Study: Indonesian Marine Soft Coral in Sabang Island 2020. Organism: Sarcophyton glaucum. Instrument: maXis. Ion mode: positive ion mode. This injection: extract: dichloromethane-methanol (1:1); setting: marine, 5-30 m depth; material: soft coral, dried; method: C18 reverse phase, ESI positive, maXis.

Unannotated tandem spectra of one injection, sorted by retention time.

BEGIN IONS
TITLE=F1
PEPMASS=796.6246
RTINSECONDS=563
104.0811 6
132.0790 3
184.0555 100
185.0592 6
796.6233 8
END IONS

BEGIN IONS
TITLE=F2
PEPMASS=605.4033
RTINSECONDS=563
95.0596 2
161.0405 3
179.0519 6
207.0495 8
225.0617 39
226.0634 5
281.1252 3
321.1211 3
433.2499 9
434.2504 4
490.3117 8
491.3155 3
493.2734 10
545.3810 20
546.3837 8
602.4407 30
603.4446 19
605.4028 100
END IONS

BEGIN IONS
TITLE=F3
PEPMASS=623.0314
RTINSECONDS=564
269.9260 3
289.9326 5
290.9157 3
331.9454 8
351.9526 7
353.9474 4
393.9635 14
413.9712 11
415.9668 10
455.9841 15
457.9797 5
475.9905 17
477.9865 30
478.9887 3
540.0048 79
541.0076 8
558.0152 25
623.0319 100
END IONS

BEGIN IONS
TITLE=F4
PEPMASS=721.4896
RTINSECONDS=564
91.0108 1
104.0808 1
132.0778 1
147.0945 1
184.0557 15
185.0603 2
211.1920 1
285.2303 3
371.2478 1
469.2743 16
470.2798 4
471.2804 2
493.2747 7
494.2779 2
718.4977 3
718.5753 2
719.4885 4
721.4881 100
END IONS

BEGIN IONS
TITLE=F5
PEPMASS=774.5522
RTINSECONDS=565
104.0807 3
124.9768 2
135.0988 2
163.9907 3
184.0557 81
185.0584 8
262.2419 4
471.3264 3
500.4770 4
518.4902 6
519.4977 2
605.4058 2
721.4952 2
733.5124 2
771.5577 10
772.5198 6
772.6188 6
774.5503 100
END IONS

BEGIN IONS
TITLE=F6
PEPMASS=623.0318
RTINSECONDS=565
289.9321 6
331.9452 7
351.9530 7
353.9490 4
373.9572 4
393.9643 19
413.9711 11
415.9674 11
455.9833 14
457.9804 5
475.9904 18
477.9865 28
478.9822 3
540.0047 79
541.0073 8
558.0154 26
623.0325 100
END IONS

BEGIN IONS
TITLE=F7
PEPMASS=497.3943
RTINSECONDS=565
284.8019 1
309.0944 1
366.2917 1
494.5674 1
497.3933 100
END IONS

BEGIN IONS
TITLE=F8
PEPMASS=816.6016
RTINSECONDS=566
104.0811 27
132.0799 13
146.9608 11
184.0558 50
497.3950 11
498.3947 4
613.5579 6
635.5383 10
636.5472 4
747.4969 4
759.5323 38
760.5345 17
798.5931 30
799.5972 12
800.6004 6
813.5320 4
814.5862 55
816.5981 100
END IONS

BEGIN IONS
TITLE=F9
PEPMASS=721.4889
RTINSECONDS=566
104.0811 9
111.0558 5
132.0798 6
184.0550 100
185.0596 9
339.1864 4
371.2434 4
441.1244 3
469.3086 25
493.2678 4
497.3029 3
658.4735 3
717.4861 4
718.4952 18
718.5806 10
719.4920 16
719.5475 9
721.4969 85
END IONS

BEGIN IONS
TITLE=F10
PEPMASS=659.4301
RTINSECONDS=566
262.2402 20
276.2562 62
280.2530 21
334.3019 41
341.1989 23
355.1787 58
500.4794 29
514.4965 94
515.4955 29
518.4914 55
532.5070 96
533.5062 40
597.4485 22
656.4573 42
656.5493 51
657.4662 100
657.5399 37
659.4388 55
END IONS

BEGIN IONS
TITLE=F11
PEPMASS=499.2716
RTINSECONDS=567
109.0386 9
122.9549 3
135.0922 3
137.0338 3
137.0743 3
153.0370 9
181.0317 15
182.0358 3
184.0518 4
189.0357 3
255.1095 3
355.1889 3
361.2658 5
441.2155 3
485.3275 4
497.2697 4
497.3925 62
499.2721 100
END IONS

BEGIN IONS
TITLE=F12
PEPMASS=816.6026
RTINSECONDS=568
86.0693 4
104.0812 22
132.0791 8
146.9603 8
184.0555 71
613.5529 5
635.5358 15
636.5416 5
747.5046 7
748.5099 5
759.5327 35
760.5355 17
798.5937 32
799.5909 16
800.6010 5
813.5549 5
814.5879 49
816.6013 100
END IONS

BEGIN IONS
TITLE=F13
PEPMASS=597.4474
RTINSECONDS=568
133.0829 3
159.0971 4
295.1958 3
297.1712 4
319.2154 3
323.1922 4
325.2027 3
339.1847 54
340.1854 12
341.2010 43
342.2037 10
343.1818 8
343.2162 16
506.3083 3
579.4358 3
594.4207 12
595.4337 99
597.4498 100
END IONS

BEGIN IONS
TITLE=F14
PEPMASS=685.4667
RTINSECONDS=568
187.0938 1
213.1119 1
368.2506 1
369.1969 19
370.1991 5
371.2070 1
387.2078 3
429.2203 19
430.2250 5
431.2257 1
432.2521 1
625.4432 6
626.4492 2
682.5967 2
683.4478 1
683.4942 1
683.5991 1
685.4664 100
END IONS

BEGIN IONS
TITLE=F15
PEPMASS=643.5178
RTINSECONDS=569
109.0758 5
245.2134 5
262.2412 64
263.2439 13
264.2560 5
280.2527 24
281.2547 5
325.2071 6
339.1850 5
500.4804 100
501.4836 39
502.4929 12
518.4910 98
519.4942 40
520.5028 12
640.4462 17
640.9492 10
641.4401 13
END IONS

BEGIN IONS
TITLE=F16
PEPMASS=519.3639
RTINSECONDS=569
237.1344 6
280.2526 2
407.2359 23
408.2379 5
475.3352 2
500.4801 4
516.4048 2
517.3835 81
519.3636 100
END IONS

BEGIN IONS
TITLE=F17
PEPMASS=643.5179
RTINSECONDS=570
95.0586 5
256.2526 5
262.2408 67
263.2441 16
280.2528 28
334.3020 4
339.1839 5
343.2179 5
500.4803 98
501.4828 35
502.4904 10
518.4910 100
519.4945 39
520.5038 14
625.5074 5
640.4484 13
640.9477 9
641.4467 12
END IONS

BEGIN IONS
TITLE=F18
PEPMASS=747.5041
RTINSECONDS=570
184.0556 100
185.0596 8
493.2753 9
494.2766 3
495.2903 15
496.2939 4
744.5888 6
745.4835 3
745.5927 3
747.5045 91
END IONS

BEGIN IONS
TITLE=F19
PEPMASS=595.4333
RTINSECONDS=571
121.0793 2
133.0788 2
147.0979 2
159.0987 3
163.0944 2
237.0626 2
295.1948 3
323.1890 2
337.1678 4
339.1846 54
340.1878 13
341.1994 29
342.2043 5
343.2148 15
592.4529 2
592.6726 5
593.4139 17
595.4330 100
END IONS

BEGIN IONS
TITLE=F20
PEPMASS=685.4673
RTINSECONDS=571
85.0009 6
169.9766 4
369.1982 16
383.2145 4
401.2249 6
427.2029 4
429.2202 19
430.2293 6
431.2332 9
432.2547 4
519.3633 5
625.4407 10
627.4495 5
682.4608 5
682.6011 30
683.4850 22
683.6036 18
685.4688 100
END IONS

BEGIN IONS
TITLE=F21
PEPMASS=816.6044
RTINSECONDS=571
86.0674 5
104.0812 23
132.0791 10
146.9603 13
184.0556 89
185.0597 6
224.1860 4
613.5549 10
635.5354 19
636.5405 7
747.5075 8
759.5319 50
760.5350 21
798.5961 27
799.5964 16
813.5491 6
814.5845 32
816.6004 100
END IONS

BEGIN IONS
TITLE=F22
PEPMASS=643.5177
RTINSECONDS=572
95.0583 5
262.2410 71
263.2454 15
264.2551 8
280.2529 29
281.2560 9
334.3021 5
341.2001 5
416.2530 10
500.4799 100
501.4837 39
502.4910 12
518.4907 95
519.4937 35
520.5021 15
583.4700 5
640.4490 7
641.4682 15
END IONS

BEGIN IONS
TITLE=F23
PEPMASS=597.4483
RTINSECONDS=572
135.0957 1
145.0805 1
173.1112 1
237.0601 1
295.1949 1
313.1750 1
319.2164 1
323.1894 1
339.1852 7
340.1881 2
341.2002 17
342.2033 3
343.2153 6
344.2202 2
345.2307 1
594.4231 2
595.4321 27
597.4482 100
END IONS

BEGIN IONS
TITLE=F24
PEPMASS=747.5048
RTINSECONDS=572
184.0554 81
185.0603 7
313.2638 2
353.2994 2
491.2588 4
492.2615 2
493.2740 2
495.2887 3
497.3055 12
498.3092 2
603.5343 2
744.5885 7
745.4927 2
745.5932 3
747.5031 100
END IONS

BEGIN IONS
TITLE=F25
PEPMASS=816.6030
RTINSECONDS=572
104.0811 20
132.0794 12
146.9612 13
184.0555 74
613.5524 9
614.5623 5
635.5374 19
747.5026 22
748.5132 10
759.5314 45
760.5356 22
761.5378 5
798.5931 28
799.5962 23
800.6016 6
813.5609 9
814.5860 30
816.5994 100
END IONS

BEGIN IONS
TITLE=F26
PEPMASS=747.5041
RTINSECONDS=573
184.0555 30
185.0582 2
239.2231 1
313.2635 2
428.3709 1
475.3252 1
491.2589 6
492.2594 2
493.2649 1
495.2894 1
497.3053 15
498.3092 4
499.3091 1
744.5880 2
745.5048 1
745.5919 1
747.5034 100
END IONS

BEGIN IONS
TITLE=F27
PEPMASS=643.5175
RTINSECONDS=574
262.2404 66
263.2437 12
264.2557 8
280.2524 32
339.1843 7
341.1996 5
343.2154 5
355.1805 6
416.2532 5
500.4800 95
501.4832 38
502.4926 14
518.4905 100
519.4949 37
520.5014 18
581.4515 5
640.4581 6
641.4712 17
END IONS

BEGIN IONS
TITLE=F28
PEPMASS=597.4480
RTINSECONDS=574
121.0778 1
159.1004 2
177.0715 3
189.0738 1
251.1647 2
283.1566 2
297.1750 1
323.1882 2
339.1855 13
340.1869 4
341.1996 26
342.2039 5
343.2163 9
344.2175 1
345.2343 1
594.4210 8
595.4317 41
597.4478 100
END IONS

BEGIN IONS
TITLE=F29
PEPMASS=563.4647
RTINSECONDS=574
95.0588 6
121.0769 7
135.0945 17
149.1115 12
159.0977 7
205.1786 6
215.1646 19
216.1677 5
233.1766 18
239.2243 8
257.2345 5
282.2659 5
307.2177 24
308.2207 5
313.2641 100
314.2679 24
545.4551 6
561.4443 6
END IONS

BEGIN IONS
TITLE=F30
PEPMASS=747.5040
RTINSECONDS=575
124.9766 1
184.0556 23
185.0238 1
185.0585 2
239.2238 1
243.0720 1
313.2635 2
314.2701 1
475.3242 1
491.2588 8
492.2626 2
497.3061 18
498.3088 5
499.3154 1
603.5308 1
744.5931 1
745.5889 1
747.5037 100
END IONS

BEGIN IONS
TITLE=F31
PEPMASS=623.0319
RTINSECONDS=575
289.9319 5
329.9498 4
331.9445 10
351.9515 8
393.9638 19
395.9597 4
413.9713 11
415.9663 11
455.9849 17
457.9756 4
475.9919 19
477.9862 33
478.9817 4
540.0038 90
541.0065 10
558.0151 32
559.0189 4
623.0316 100
END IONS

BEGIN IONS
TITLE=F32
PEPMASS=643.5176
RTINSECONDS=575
262.2405 62
263.2433 11
264.2566 8
280.2515 23
325.2039 7
339.1834 12
343.2170 12
352.2526 4
416.2546 11
500.4802 100
501.4837 35
502.4929 15
518.4908 95
519.4938 35
520.5020 19
581.4534 5
640.4629 4
641.4708 18
END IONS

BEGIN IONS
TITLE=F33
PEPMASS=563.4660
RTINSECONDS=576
93.0447 8
95.0596 10
119.0612 8
121.0769 13
131.0640 9
135.0946 16
149.1123 12
173.1138 12
215.1641 24
233.1744 15
282.2708 16
307.2163 27
310.3025 23
313.2647 100
314.2691 25
560.5073 8
561.4070 17
561.4533 21
END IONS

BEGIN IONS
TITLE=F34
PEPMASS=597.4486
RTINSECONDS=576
135.0971 2
163.0560 3
173.1139 2
339.1845 21
340.1867 4
341.2006 19
342.2016 5
343.2147 10
344.2190 2
345.2300 2
490.3522 2
551.4467 2
579.4378 2
581.4532 2
594.4203 6
594.5346 2
595.4333 56
597.4474 100
END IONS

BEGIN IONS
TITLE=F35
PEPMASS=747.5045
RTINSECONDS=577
184.0555 100
185.0592 8
353.2981 3
491.2588 4
497.3054 7
603.5365 3
744.5887 7
745.5042 3
745.5892 5
747.5034 49
END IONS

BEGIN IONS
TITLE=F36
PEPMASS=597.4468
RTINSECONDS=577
135.0577 2
145.0804 3
173.1139 2
295.1928 2
313.2064 2
339.1839 20
340.1897 5
341.1629 2
341.2006 25
342.2056 6
343.2155 13
344.2181 3
345.1916 2
345.2291 3
490.3559 2
594.4222 7
595.4324 79
597.4474 100
END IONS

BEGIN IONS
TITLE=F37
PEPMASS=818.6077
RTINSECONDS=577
86.0695 6
104.0811 16
132.0791 9
146.9614 14
184.0558 75
613.5539 12
635.5394 21
636.5422 13
747.5139 8
759.5313 74
760.5364 30
761.5385 9
763.5165 13
798.5898 29
799.5989 19
815.5738 15
816.6003 100
818.6073 73
END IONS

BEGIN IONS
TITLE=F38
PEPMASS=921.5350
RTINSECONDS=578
305.9690 8
593.1925 8
625.2211 100
626.2236 40
627.2193 36
628.2236 13
642.2263 9
643.2311 44
644.2354 16
645.2300 14
646.2387 5
903.5184 10
904.5247 9
905.5247 6
918.5413 5
918.5854 6
919.5717 4
921.5368 10
END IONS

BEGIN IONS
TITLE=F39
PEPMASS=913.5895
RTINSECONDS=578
184.0575 2
305.9678 5
313.2633 2
517.2706 4
657.3423 3
659.3600 6
660.3683 2
683.5229 12
684.5276 11
685.5315 3
747.5024 4
910.5468 4
910.6364 2
910.7150 3
911.5633 2
911.6177 3
911.7247 2
913.5898 100
END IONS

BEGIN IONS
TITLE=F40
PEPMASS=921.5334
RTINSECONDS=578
305.9706 7
565.1982 4
583.2121 5
593.1915 7
625.2206 100
626.2255 41
627.2198 35
628.2231 14
642.2246 10
643.2319 43
644.2332 19
645.2302 20
903.5251 12
904.5217 8
905.5295 6
918.5317 5
919.5566 5
921.5350 12
END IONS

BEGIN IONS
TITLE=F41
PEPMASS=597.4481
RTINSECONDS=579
133.0830 2
157.0803 2
291.1451 2
323.1868 3
325.1953 2
337.1666 2
339.1852 12
340.1883 2
341.2005 21
342.2085 5
343.2162 16
344.2244 4
345.1873 2
579.4379 3
594.4194 19
594.5318 2
595.4307 55
597.4481 100
END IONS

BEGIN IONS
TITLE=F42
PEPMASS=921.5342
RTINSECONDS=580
305.9722 7
565.1976 4
593.1913 9
625.2213 100
626.2236 45
627.2208 37
628.2208 12
629.2239 5
642.2236 11
643.2327 37
644.2327 19
645.2325 18
646.2305 5
903.5273 9
904.5349 5
905.5240 5
918.5370 4
921.5319 11
END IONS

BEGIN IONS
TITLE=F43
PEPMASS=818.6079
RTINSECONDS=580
86.0690 8
104.0807 20
132.0786 7
146.9605 21
184.0558 56
613.5543 9
635.5370 20
636.5409 14
759.5309 71
760.5370 39
761.5406 11
763.5110 10
798.5901 34
799.5937 23
800.6025 8
815.5691 40
816.5983 100
818.6052 84
END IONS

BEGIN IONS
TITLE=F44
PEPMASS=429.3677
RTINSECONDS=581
135.0586 5
137.0746 6
149.0752 16
163.0918 13
165.0715 100
166.0742 10
175.0931 10
177.0721 17
177.1123 4
191.0881 17
201.1108 4
205.1068 15
219.1228 12
233.1403 5
247.1547 4
261.1715 4
427.2977 5
429.3693 16
END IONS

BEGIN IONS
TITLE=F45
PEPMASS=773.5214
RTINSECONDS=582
184.0559 26
185.0592 2
223.0474 2
281.0412 2
299.0508 3
313.2684 1
355.0620 7
356.0632 2
359.0243 2
371.0928 3
497.3066 10
498.3080 4
517.2780 6
518.2830 2
770.5619 1
771.5580 4
771.6138 2
773.5201 100
END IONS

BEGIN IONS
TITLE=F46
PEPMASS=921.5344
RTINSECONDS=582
305.9712 5
583.2111 3
593.1929 4
625.2210 100
626.2244 39
627.2208 39
628.2216 13
642.2244 7
643.2311 40
644.2347 17
645.2319 15
646.2342 5
903.5228 11
904.5256 7
905.5238 6
918.5282 4
919.6189 3
921.5363 13
END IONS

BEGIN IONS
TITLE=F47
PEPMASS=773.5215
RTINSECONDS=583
184.0560 28
185.0599 2
223.0485 2
281.0395 2
284.9992 4
299.0525 4
313.2617 2
355.0636 10
359.0206 4
371.0917 3
429.0852 2
497.3073 19
498.3116 6
517.2748 10
518.2770 4
770.5514 2
771.5480 3
773.5195 100
END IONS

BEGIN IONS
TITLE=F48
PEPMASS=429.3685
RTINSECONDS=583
137.0735 9
149.0746 12
151.0543 7
159.0989 8
163.0930 13
165.0717 100
166.0753 5
173.1144 7
175.0939 6
177.0718 21
187.0934 5
191.0892 12
201.1082 5
205.1057 16
219.1236 5
289.2069 6
427.2965 13
429.3640 16
END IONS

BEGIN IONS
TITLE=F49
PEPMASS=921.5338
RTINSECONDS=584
305.9712 5
583.2122 6
593.1951 6
625.2215 100
626.2237 45
627.2204 39
628.2230 9
642.2222 10
643.2309 42
644.2330 19
645.2286 18
646.2339 4
903.5228 13
904.5265 8
905.5258 8
918.5321 5
919.5337 4
921.5335 11
END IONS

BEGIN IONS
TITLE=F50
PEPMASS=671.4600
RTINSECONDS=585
147.9915 10
261.0977 12
339.1865 9
353.2055 10
375.1737 8
388.2008 8
416.2539 35
417.2594 10
543.4885 8
548.5350 6
561.5033 7
609.4465 13
610.4501 8
668.5143 12
668.5796 20
669.4689 64
669.5858 12
671.4634 100
END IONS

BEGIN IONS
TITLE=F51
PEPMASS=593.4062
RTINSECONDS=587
159.0960 7
237.0594 29
237.0970 17
241.1447 7
291.1473 20
323.1857 10
325.2042 17
337.1653 43
338.1713 9
339.1848 79
340.1866 14
341.2035 50
342.2059 10
479.3365 8
497.3948 7
590.4753 16
591.4379 24
593.4144 100
END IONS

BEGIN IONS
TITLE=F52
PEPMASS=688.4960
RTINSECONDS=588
166.0651 3
234.1333 2
349.2667 3
368.2502 20
369.2523 6
385.2267 2
432.2490 100
433.2533 24
434.2503 7
685.4984 10
686.0098 4
686.5052 4
688.4903 9
END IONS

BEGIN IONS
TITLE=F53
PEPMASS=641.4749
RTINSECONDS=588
262.2401 19
264.2563 15
280.2509 11
325.2034 9
385.2274 31
387.2408 11
500.4789 28
502.4921 20
518.4903 32
520.5043 16
579.4395 26
580.4425 11
581.4523 13
582.4606 8
583.4698 9
638.4471 14
639.4582 42
641.4741 100
END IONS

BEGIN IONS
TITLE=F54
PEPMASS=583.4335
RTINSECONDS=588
109.0759 2
119.0608 2
121.0765 1
145.0814 1
161.1131 1
199.1323 1
325.2038 12
326.2113 1
327.1841 41
328.1869 10
329.1985 4
331.1807 1
558.0138 2
580.4424 4
580.6323 1
581.2819 2
581.4495 13
583.4325 100
END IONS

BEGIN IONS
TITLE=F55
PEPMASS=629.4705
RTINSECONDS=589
84.9999 6
311.2130 10
325.2043 7
341.2008 11
343.2180 7
357.1974 20
358.1967 6
371.2116 21
372.2128 6
373.2275 33
374.2292 8
567.4406 7
571.4341 8
626.4400 14
626.5308 41
627.4449 71
627.5355 16
629.4696 100
END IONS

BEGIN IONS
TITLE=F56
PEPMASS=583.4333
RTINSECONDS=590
133.0773 2
159.0978 2
161.1098 2
175.0974 2
177.1434 2
325.1686 3
325.2049 24
326.2084 6
327.1847 41
327.2203 15
328.1894 9
328.2222 3
329.2011 7
558.0140 3
565.4544 2
580.4442 17
581.4506 42
583.4340 100
END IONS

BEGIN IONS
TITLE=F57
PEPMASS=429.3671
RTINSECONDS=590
149.0752 13
151.0537 4
163.0933 16
165.0716 100
166.0750 10
167.0518 9
175.0919 5
177.0728 19
179.0888 5
189.1078 4
191.0896 18
201.1103 5
205.1064 12
219.1222 10
233.1405 6
289.2051 4
427.2949 3
429.3666 11
END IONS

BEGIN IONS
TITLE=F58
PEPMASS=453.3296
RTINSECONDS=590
187.0190 100
188.0222 13
205.0331 4
453.3288 15
END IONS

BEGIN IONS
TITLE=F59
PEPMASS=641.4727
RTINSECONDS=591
262.2407 29
264.2566 25
280.2516 23
325.2048 36
339.1869 20
355.1787 18
383.2117 32
385.2271 33
500.4816 49
502.4956 51
518.4896 55
520.5082 49
579.4349 34
581.4529 41
583.4672 31
638.4498 39
639.4583 100
641.4750 94
END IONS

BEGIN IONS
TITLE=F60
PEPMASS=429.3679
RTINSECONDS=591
137.0739 5
149.0752 11
151.0547 3
159.0963 4
163.0925 19
165.0716 100
166.0752 11
167.0517 5
175.0930 5
177.0729 18
177.1086 4
179.0878 4
191.0901 16
205.1058 14
206.1087 3
219.1227 10
233.1382 4
429.3689 11
END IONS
